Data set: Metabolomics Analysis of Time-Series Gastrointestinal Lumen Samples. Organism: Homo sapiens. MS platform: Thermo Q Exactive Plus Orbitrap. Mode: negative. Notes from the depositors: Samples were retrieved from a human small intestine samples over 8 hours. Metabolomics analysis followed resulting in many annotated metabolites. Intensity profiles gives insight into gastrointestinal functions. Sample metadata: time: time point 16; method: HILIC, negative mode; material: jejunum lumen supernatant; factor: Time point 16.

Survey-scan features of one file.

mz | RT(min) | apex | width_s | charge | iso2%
165.0177 | 5.07 | 1.4e5 | 8 | - | -
167.8352 | 5.07 | 9.5e4 | 5 | - | -
61.9868 | 5.08 | 1.5e5 | 8 | - | -
212.0553 | 5.08 | 8.5e4 | 5 | - | -
301.6261 | 5.08 | 5.1e5 | 3 | 2 | -
136.8615 | 5.08 | 2.1e5 | 9 | - | -
465.2843 | 5.08 | 1.2e5 | 3 | 1 | -
190.0495 | 5.08 | 1.1e5 | 4 | - | -
604.2600 | 5.09 | 1.3e5 | 2 | 1 | -
160.9339 | 5.09 | 8.6e4 | 24 | - | -
289.0666 | 5.10 | 4.9e5 | 3 | 1 | 2
258.0973 | 5.10 | 3.5e5 | 4 | 1 | -
279.0379 | 5.10 | 3.2e5 | 3 | 1 | 32
116.9269 | 5.10 | 1.7e5 | 13 | - | -
479.3000 | 5.10 | 1.5e5 | 6 | 1 | -
139.0054 | 5.10 | 1.2e5 | 3 | - | -
536.2668 | 5.11 | 2.3e5 | 3 | 1 | -
261.6298 | 5.11 | 1.3e5 | 3 | - | -
524.2673 | 5.11 | 9.0e4 | 3 | 1 | -
324.1227 | 5.11 | 8.0e4 | 3 | - | -
555.2977 | 5.11 | 2.9e5 | 2 | 1 | -
224.0551 | 5.11 | 1.9e5 | 5 | - | -
267.6297 | 5.12 | 1.6e5 | 3 | 2 | -
512.2562 | 5.12 | 1.7e5 | 3 | - | -
61.9868 | 5.12 | 1.6e5 | 5 | - | -
288.6155 | 5.12 | 7.4e4 | 3 | - | -
510.7531 | 5.13 | 2.2e5 | 3 | 1 | -
140.9844 | 5.13 | 8.0e4 | 9 | - | -
255.6196 | 5.13 | 1.6e5 | 3 | 2 | -
623.3105 | 5.13 | 1.0e5 | 2 | 1 | -
112.9841 | 5.14 | 2.9e5 | 4 | - | -
182.0444 | 5.14 | 1.3e5 | 6 | - | -
224.0607 | 5.15 | 3.3e5 | 5 | 2 | -
295.1105 | 5.15 | 8.0e4 | 3 | 2 | -
323.6210 | 5.16 | 2.6e5 | 2 | 2 | -
504.3316 | 5.17 | 2.7e5 | 5 | 1 | -
505.3152 | 5.18 | 8.4e4 | 3 | - | -
358.1318 | 5.18 | 8.3e4 | 2 | 1 | -
446.2897 | 5.19 | 4.8e5 | 5 | 1 | -
253.0635 | 5.19 | 1.2e5 | 5 | - | -
